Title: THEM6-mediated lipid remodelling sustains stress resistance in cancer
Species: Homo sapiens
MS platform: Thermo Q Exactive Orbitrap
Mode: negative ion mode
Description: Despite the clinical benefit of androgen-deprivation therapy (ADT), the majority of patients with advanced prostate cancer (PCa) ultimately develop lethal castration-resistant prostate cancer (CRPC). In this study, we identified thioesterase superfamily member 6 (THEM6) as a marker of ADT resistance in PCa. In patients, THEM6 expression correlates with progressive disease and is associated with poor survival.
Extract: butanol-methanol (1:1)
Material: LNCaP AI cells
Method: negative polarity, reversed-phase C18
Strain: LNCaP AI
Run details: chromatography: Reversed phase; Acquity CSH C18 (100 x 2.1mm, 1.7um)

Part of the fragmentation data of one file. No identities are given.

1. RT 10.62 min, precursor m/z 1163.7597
96.9694 (10), 152.9960 (100), 207.8320 (9), 255.2323 (15), 281.2489 (46), 368.3268 (8), 375.9185 (8), 435.2507 (17), 1163.7574 (48)

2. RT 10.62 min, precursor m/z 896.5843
98.9216 (3), 112.9857 (4), 156.9104 (4), 281.2489 (100), 309.2808 (3), 337.3119 (39), 391.1258 (3), 675.9304 (3), 798.6046 (32)

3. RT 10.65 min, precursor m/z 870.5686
78.9587 (11), 83.9126 (4), 96.9695 (9), 152.9963 (40), 279.2334 (8), 281.2488 (100), 283.2651 (6), 304.3213 (5), 309.2815 (37), 311.2956 (40), 339.3263 (17), 367.3587 (41), 460.8212 (5), 478.8337 (5), 521.3585 (5), 576.8008 (10), 639.2330 (7), 772.5906 (32), 783.5945 (25)

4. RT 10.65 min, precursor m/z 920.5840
79.0679 (3), 93.8879 (4), 96.9697 (10), 139.8772 (5), 194.9464 (6), 259.2431 (7), 303.2331 (100), 317.1494 (5), 339.3272 (49), 517.5200 (4), 536.3720 (6), 625.5365 (5), 822.6064 (28)

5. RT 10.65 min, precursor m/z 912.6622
78.9587 (30), 96.9696 (100), 157.0528 (6), 187.0252 (6), 575.1660 (7), 668.1551 (8), 769.0208 (7)

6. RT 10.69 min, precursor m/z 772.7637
53.9673 (11), 96.9699 (17), 159.2050 (13), 170.1380 (12), 194.9462 (15), 211.2044 (14), 281.2499 (84), 309.2805 (60), 311.2970 (16), 342.9979 (14), 424.7962 (55), 442.8068 (100), 460.8170 (83), 469.9562 (13), 478.8275 (63), 522.7701 (24), 542.3461 (15)

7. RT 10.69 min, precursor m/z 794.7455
73.9774 (23), 79.8982 (25), 82.0799 (23), 464.7890 (52), 526.7439 (100), 544.7584 (48), 547.6671 (28), 550.7366 (37), 562.7676 (36), 598.7913 (41)

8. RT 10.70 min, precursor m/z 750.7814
54.0181 (8), 66.9760 (7), 96.9696 (22), 114.8895 (8), 159.8525 (10), 176.9366 (20), 194.9457 (23), 198.9186 (16), 318.8771 (18), 402.8134 (15), 420.8264 (74), 438.8362 (52), 456.8473 (100), 513.1924 (10)

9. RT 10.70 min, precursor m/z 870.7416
78.9588 (31), 92.1187 (6), 96.9699 (12), 111.0122 (6), 152.9959 (45), 279.2335 (34), 281.2486 (11), 367.3596 (100), 442.8053 (25), 478.8286 (26), 503.3492 (26), 521.3611 (10), 548.0974 (9), 576.8027 (13), 783.5928 (38)

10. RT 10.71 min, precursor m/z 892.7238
64.9735 (38), 88.9823 (44), 100.9714 (50), 250.2134 (49), 305.1284 (53), 526.7480 (61), 544.7488 (48), 598.7878 (100), 683.7004 (49)

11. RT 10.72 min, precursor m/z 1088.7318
78.9588 (34), 96.9696 (100), 186.7838 (3), 218.8799 (3), 334.6572 (3), 391.2199 (3), 490.8112 (3), 598.7867 (3), 679.3256 (3), 793.1958 (3), 1064.9078 (3)

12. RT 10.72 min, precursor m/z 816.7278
87.9293 (76), 91.8978 (71), 360.1619 (97), 566.7241 (100)

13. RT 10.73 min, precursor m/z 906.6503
78.9586 (33), 90.1254 (3), 96.9696 (100), 120.1349 (3), 145.1452 (3), 212.9390 (4), 231.0755 (4)

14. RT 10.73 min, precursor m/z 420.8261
70.9876 (14), 80.9649 (100), 112.0612 (14), 225.1705 (15), 226.2218 (13), 249.0258 (18)

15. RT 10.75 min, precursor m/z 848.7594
61.8916 (12), 82.9920 (14), 96.9695 (21), 176.9365 (18), 194.9472 (16), 295.8862 (19), 438.8352 (29), 456.8466 (100), 482.0086 (18), 641.4354 (19), 834.3147 (18)

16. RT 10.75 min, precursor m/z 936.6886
69.0301 (62), 71.9563 (65), 80.9371 (74), 96.9698 (86), 98.9299 (81), 158.8073 (68), 329.8349 (77), 336.0475 (81), 442.3831 (82), 633.4393 (87), 641.8065 (77), 668.6882 (100)

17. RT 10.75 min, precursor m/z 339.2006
96.9695 (4), 173.9460 (2), 193.8102 (2), 193.8293 (2), 302.8677 (3), 339.2000 (100)

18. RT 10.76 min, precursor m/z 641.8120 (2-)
96.9694 (84), 171.7509 (11), 176.9362 (59), 186.2296 (13), 194.9470 (100), 205.4925 (13), 216.9284 (17), 276.0604 (11), 277.8593 (11), 404.6369 (13), 416.6177 (13), 434.1673 (13), 478.8271 (18), 508.9092 (15), 544.7564 (52), 562.7637 (18), 574.3780 (16), 580.7772 (19), 598.7857 (69), 696.7661 (47), 708.9195 (14), 1210.8715 (15)

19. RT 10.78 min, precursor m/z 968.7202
96.9696 (88), 190.8857 (50), 194.9465 (55), 240.7452 (51), 379.3348 (58), 564.5567 (56), 576.8033 (100), 957.4584 (62)

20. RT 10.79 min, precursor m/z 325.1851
183.0116 (1), 325.1847 (100)

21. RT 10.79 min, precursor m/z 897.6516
78.9589 (14), 96.9698 (100), 133.8716 (7), 152.9959 (9), 167.2090 (7), 241.8615 (7), 368.3606 (11), 508.9749 (8), 631.2935 (8)

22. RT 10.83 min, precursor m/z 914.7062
78.9586 (79), 315.2674 (91), 381.1574 (90), 425.3126 (84), 548.7247 (87), 666.9869 (84), 732.8873 (100)

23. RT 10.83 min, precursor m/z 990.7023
89.8798 (56), 90.0142 (53), 96.9696 (100), 280.2306 (70), 314.7805 (57), 370.0433 (69), 778.5464 (69)

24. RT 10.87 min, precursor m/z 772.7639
57.0071 (12), 95.0547 (13), 96.9695 (68), 194.9473 (32), 424.7964 (36), 442.8073 (85), 460.8167 (84), 478.8282 (100)

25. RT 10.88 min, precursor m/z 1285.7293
96.9698 (3), 152.9960 (38), 155.0702 (3), 254.9439 (4), 255.2330 (18), 268.2816 (3), 281.2487 (18), 299.2885 (4), 391.2311 (4), 554.8301 (4), 593.2267 (5), 831.4639 (17), 857.1359 (4), 1133.3336 (4), 1187.7574 (100), 1188.7333 (5)

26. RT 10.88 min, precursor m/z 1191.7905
96.9694 (5), 125.9969 (3), 152.9959 (100), 171.0070 (5), 281.2485 (86), 417.2413 (15), 435.2501 (26), 448.9245 (3), 455.2067 (4), 547.3854 (4), 699.4998 (18), 1191.7899 (28)

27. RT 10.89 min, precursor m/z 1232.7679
89.6025 (7), 96.9697 (100), 101.3916 (8), 111.5507 (7), 111.5611 (8), 193.2039 (8), 1177.2433 (11)

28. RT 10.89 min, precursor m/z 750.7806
78.9591 (13), 96.9698 (31), 101.1006 (8), 154.0025 (8), 161.8274 (9), 176.9369 (10), 194.9467 (18), 216.9287 (17), 318.8778 (13), 420.8250 (49), 438.8351 (47), 456.8460 (100), 509.2323 (8)

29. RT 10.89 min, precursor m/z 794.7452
62.0777 (26), 96.9690 (100), 186.8169 (32), 260.2740 (32), 452.9473 (36), 464.7870 (40), 526.7411 (60), 544.7538 (51), 562.7668 (57), 580.7760 (51), 722.4122 (35), 790.0939 (34)

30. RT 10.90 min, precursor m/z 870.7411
85.9645 (45), 102.8505 (51), 152.9961 (64), 234.8192 (47), 365.3420 (60), 417.1642 (60), 442.8075 (100), 480.1075 (58), 576.8040 (92), 609.2575 (56)

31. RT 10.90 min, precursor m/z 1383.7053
116.0985 (6), 152.9958 (14), 255.2343 (12), 281.2480 (9), 458.8416 (9), 532.9887 (8), 545.6179 (7), 593.2215 (7), 652.0144 (7), 768.9572 (7), 831.4562 (10), 903.0031 (7), 916.3116 (8), 1157.3053 (9), 1187.7507 (100), 1300.2228 (9)

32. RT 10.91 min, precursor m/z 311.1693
66.9049 (1), 92.0715 (1), 183.0124 (1), 234.1438 (1), 307.0005 (1), 311.1690 (100)

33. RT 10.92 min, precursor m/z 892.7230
68.0885 (44), 96.9701 (69), 103.9607 (56), 237.8307 (52), 580.7779 (100), 598.7850 (75)

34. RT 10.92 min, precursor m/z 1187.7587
96.9699 (28), 152.9958 (74), 578.6990 (18), 605.6647 (17), 606.6398 (17), 614.6034 (18), 728.0233 (16), 1187.7592 (100)

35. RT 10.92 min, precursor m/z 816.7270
87.9360 (61), 103.0616 (62), 146.1614 (79), 213.2225 (71), 291.1081 (75), 300.9178 (65), 309.0027 (73), 375.7881 (70), 548.7238 (100), 573.0266 (75)

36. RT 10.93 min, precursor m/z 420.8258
80.9649 (100), 178.8800 (19), 259.8200 (19), 304.8820 (23)

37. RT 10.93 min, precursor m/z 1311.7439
112.9656 (7), 146.9650 (6), 152.9964 (33), 236.8879 (8), 281.2488 (36), 295.1016 (7), 331.1231 (7), 417.2411 (9), 486.7427 (7), 593.2276 (10), 857.4676 (14), 1213.7698 (100)

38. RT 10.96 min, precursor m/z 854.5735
116.8930 (4), 205.2089 (5), 216.9296 (6), 230.2915 (6), 308.7591 (5), 309.2803 (100), 429.1021 (6), 464.3156 (6), 756.5998 (26)

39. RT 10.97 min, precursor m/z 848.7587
96.9698 (37), 194.9465 (34), 360.8703 (21), 408.0186 (24), 438.8359 (31), 456.8474 (100), 469.7490 (23), 566.1188 (25), 608.2083 (26), 619.4267 (30), 672.3605 (27), 740.1534 (24)

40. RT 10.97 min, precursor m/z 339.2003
96.9695 (4), 200.9232 (3), 339.1998 (100)

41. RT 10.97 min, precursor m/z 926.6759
78.9589 (32), 83.1147 (3), 96.9697 (100), 109.0498 (2), 119.1611 (2), 156.8042 (3), 314.7438 (3), 522.6946 (3), 814.7596 (3)

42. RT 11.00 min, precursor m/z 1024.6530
78.9587 (30), 96.9697 (100), 215.0377 (6), 319.9700 (8), 611.7432 (9)

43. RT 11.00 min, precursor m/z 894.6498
78.9587 (32), 96.9696 (100), 121.9614 (6), 157.8550 (6), 208.0483 (6), 236.8527 (6), 284.7540 (6), 374.8199 (7)

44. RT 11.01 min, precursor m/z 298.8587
55.7050 (71), 56.1001 (72), 64.2458 (63), 86.4408 (72), 91.3168 (100), 154.2395 (81), 221.8604 (71), 256.3894 (81)

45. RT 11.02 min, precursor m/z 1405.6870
96.9693 (9), 152.9962 (19), 281.2479 (16), 526.9315 (10), 552.0259 (11), 609.6166 (10), 691.1563 (11), 750.5434 (9), 771.6567 (12), 831.4614 (9), 910.4206 (14), 1187.7556 (100), 1289.7028 (32), 1307.6954 (12)

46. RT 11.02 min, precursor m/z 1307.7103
255.2339 (16), 281.2489 (57), 361.6613 (11), 894.4487 (16), 1014.9990 (12), 1133.4385 (16), 1187.7512 (100)

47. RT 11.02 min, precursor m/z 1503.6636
114.5675 (12), 139.7282 (11), 175.7972 (11), 205.6115 (12), 225.1195 (13), 321.5501 (13), 457.2214 (13), 548.4367 (13), 831.4683 (15), 841.5139 (14), 1009.8918 (15), 1038.9801 (18), 1050.6937 (14), 1187.7485 (100), 1307.6978 (64), 1391.2385 (14), 1449.5226 (15)

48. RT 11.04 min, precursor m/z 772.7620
53.9817 (11), 62.9271 (10), 62.9689 (11), 64.9709 (10), 95.0634 (13), 96.9696 (46), 202.0724 (11), 207.8498 (13), 213.0309 (15), 216.9283 (15), 227.8092 (13), 414.1049 (12), 424.7936 (21), 442.8076 (100), 460.8176 (48), 463.9704 (13), 478.8253 (56), 612.6117 (13), 746.2039 (14), 758.5640 (12)

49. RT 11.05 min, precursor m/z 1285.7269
96.9701 (5), 152.9956 (24), 186.9817 (4), 255.2332 (24), 281.2470 (28), 408.7326 (5), 593.2256 (8), 611.8808 (5), 831.4586 (9), 1187.7517 (100), 1188.7635 (6)

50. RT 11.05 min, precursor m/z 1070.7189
78.9587 (49), 96.9696 (100), 203.1633 (2), 528.1237 (2), 1046.0503 (2)

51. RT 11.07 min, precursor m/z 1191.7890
96.9699 (4), 152.9959 (100), 171.0062 (3), 198.9178 (3), 216.9281 (1), 281.2487 (90), 417.2416 (19), 435.2519 (40), 491.2770 (3), 571.2452 (2), 699.4984 (18), 755.5222 (1), 773.5334 (1), 835.4940 (3), 1191.7877 (39)

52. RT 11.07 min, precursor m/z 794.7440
57.3406 (19), 58.2171 (20), 91.3244 (100), 187.3819 (22), 334.4551 (27), 387.4969 (24), 399.2248 (28), 526.7471 (44), 544.7532 (30)

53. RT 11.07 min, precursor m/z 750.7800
96.9696 (21), 167.9470 (8), 194.9461 (20), 216.9287 (36), 318.8760 (13), 402.8127 (10), 420.8249 (66), 438.8354 (38), 456.8468 (100), 494.7115 (11), 622.5355 (11), 668.1777 (12)

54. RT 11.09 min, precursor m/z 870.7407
96.9697 (50), 246.0588 (49), 299.8842 (50), 370.7600 (48), 376.8330 (41), 442.8098 (100), 478.8286 (79), 576.8076 (94)

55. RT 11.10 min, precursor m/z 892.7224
81.9649 (56), 96.9696 (55), 190.0025 (68), 202.9504 (61), 210.0484 (64), 544.7531 (100), 598.7874 (98), 740.5120 (75)

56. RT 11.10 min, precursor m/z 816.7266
153.8733 (90), 373.4413 (89), 392.1105 (100), 799.6396 (100)

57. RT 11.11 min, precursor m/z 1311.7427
96.9694 (6), 152.9958 (35), 281.2480 (34), 318.0987 (6), 555.1089 (7), 593.2253 (23), 1044.6552 (7), 1213.7717 (100)

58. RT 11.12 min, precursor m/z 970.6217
96.9692 (10), 152.9962 (34), 233.1948 (10), 254.9460 (10), 281.2488 (13), 327.7942 (9), 367.3577 (100), 396.9954 (9), 423.2745 (12), 503.3517 (15), 785.6099 (49)

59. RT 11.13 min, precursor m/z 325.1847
183.0116 (3), 325.1847 (100)

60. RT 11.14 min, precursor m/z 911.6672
73.0934 (1), 76.0998 (1), 78.9587 (30), 96.9696 (100), 168.0428 (6), 217.9141 (1), 650.0759 (2), 799.6675 (11), 857.7542 (1), 911.6615 (2)

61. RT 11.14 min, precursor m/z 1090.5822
78.9585 (24), 96.9698 (24), 106.0891 (19), 152.9961 (48), 172.1877 (23), 283.9910 (21), 367.3577 (100), 503.3534 (48), 536.4609 (24), 652.8514 (28), 872.6253 (45), 894.6257 (88)

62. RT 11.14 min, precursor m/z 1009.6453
78.9588 (43), 96.9696 (100), 105.9119 (2), 150.9398 (2), 176.9360 (5), 194.9460 (5), 243.8872 (3), 500.0454 (3), 799.6755 (17), 911.6710 (23)

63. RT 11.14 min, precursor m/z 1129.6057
78.9587 (26), 96.9698 (53), 116.1084 (4), 176.9361 (6), 198.9181 (88), 216.9285 (100), 972.9341 (6)
